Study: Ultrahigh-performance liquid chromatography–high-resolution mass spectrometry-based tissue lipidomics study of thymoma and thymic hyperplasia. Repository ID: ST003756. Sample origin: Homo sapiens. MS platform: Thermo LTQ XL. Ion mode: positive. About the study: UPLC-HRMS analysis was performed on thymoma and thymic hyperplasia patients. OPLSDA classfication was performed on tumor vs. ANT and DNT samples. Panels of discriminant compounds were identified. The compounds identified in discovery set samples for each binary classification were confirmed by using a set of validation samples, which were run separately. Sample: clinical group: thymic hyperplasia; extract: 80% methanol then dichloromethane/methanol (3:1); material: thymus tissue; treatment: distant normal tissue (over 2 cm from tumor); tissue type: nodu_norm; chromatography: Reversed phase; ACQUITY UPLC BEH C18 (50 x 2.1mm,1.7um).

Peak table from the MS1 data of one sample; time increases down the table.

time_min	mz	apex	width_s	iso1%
1.52	747.531	1.6e4	9	86
1.52	466.327	7.2e3	8	-
1.52	824.516	5.6e3	9	45
1.52	540.424	3.9e3	9	-
1.52	714.467	3.3e3	9	-
1.54	115.122	6.6e4	17	-
1.54	145.169	5.4e4	61	4
1.54	186.043	3.0e4	80	-
1.54	725.518	2.3e4	8	64
1.54	526.445	8.1e3	7	25
1.54	700.554	6.1e3	8	57
1.54	409.329	4.1e3	7	-
1.54	892.588	4.1e3	35	52
1.54	454.387	3.0e3	4	-
1.56	859.585	3.7e3	24	-
1.58	656.528	8.8e3	7	28
1.58	636.420	6.0e3	12	44
1.60	703.505	2.5e4	8	51
1.60	468.343	6.1e3	9	-
1.60	875.580	3.7e3	43	-
1.60	728.482	3.7e3	7	-
1.60	818.589	2.9e3	18	-
1.62	806.552	2.3e4	19	47
1.62	834.583	2.2e4	10	48
1.62	850.577	7.7e3	21	-
1.62	384.934	7.1e3	19	-
1.62	378.999	3.6e3	20	-
1.62	325.219	3.1e3	17	-
1.63	681.492	2.7e4	8	67
1.63	612.502	6.6e3	8	37
1.63	544.455	3.9e3	15	-
1.65	115.122	6.6e4	11	-
1.65	659.480	3.1e4	7	64
1.65	328.320	3.0e3	5	-
1.67	324.216	1.6e4	19	-
1.67	103.122	6.2e3	22	-
1.67	423.287	5.7e3	7	36
1.67	559.426	5.2e3	13	-
1.67	196.154	4.1e3	17	-
1.67	851.581	3.3e3	23	-
1.71	486.393	5.3e4	5	16
1.71	637.467	3.8e4	8	48
1.71	125.986	9.9e3	84	-
1.71	568.476	6.8e3	7	32
1.73	425.304	4.3e4	8	14
1.73	788.541	3.8e4	22	37
1.73	615.453	3.2e4	7	58
1.73	423.324	1.1e4	7	37
1.73	458.361	5.4e3	7	-
1.73	500.464	4.2e3	7	-
1.73	478.408	3.3e3	6	-
1.73	794.551	3.1e3	12	63
1.73	498.392	3.0e3	6	-
1.75	123.055	3.7e4	194	-
1.75	167.012	3.6e4	111	-
1.75	447.324	2.0e4	7	21
1.75	441.335	1.9e4	6	29
1.75	540.423	1.1e4	9	30
1.75	387.267	8.1e3	7	-
1.75	565.564	7.0e3	8	54
1.75	508.434	6.7e3	7	26
1.75	461.189	6.6e3	8	-
1.75	874.576	6.4e3	48	-
1.75	833.570	6.2e3	32	-
1.75	512.392	5.8e3	8	33
1.75	832.531	4.7e3	13	-
1.75	450.377	4.3e3	9	-
1.75	198.743	3.7e3	11	-
1.75	772.549	3.2e3	8	-
1.75	355.331	3.2e3	6	-
1.77	816.572	1.9e4	21	47
1.77	524.450	5.4e3	9	40
1.77	329.352	4.3e3	10	-
1.77	447.286	3.4e3	6	-
1.78	301.321	2.2e4	7	13
1.78	1168.847	5.4e3	8	60
1.78	686.435	3.0e3	7	-
1.80	536.369	7.2e3	8	31
1.80	460.319	4.1e3	9	-
1.80	696.570	3.5e3	5	-
1.80	198.745	3.4e3	21	-
1.82	332.292	1.4e4	5	20
1.82	832.566	1.3e4	34	-
1.82	172.133	7.5e3	99	-
1.82	591.580	7.3e3	9	34
1.82	394.261	4.2e3	7	-
1.82	641.593	4.0e3	5	54
1.82	552.400	3.7e3	7	-
1.84	355.367	2.7e4	11	14
1.84	571.427	2.3e4	9	59
1.84	473.340	1.1e4	9	15
1.84	1124.821	6.7e3	8	62
1.84	486.335	6.0e3	9	-
1.84	276.268	5.1e3	5	-
1.84	556.169	4.7e3	8	36
1.84	798.561	3.6e3	26	-
1.84	560.256	3.2e3	11	-
1.86	111.091	6.2e4	4	-
1.86	115.122	5.8e4	4	-
1.86	413.282	6.7e3	8	-
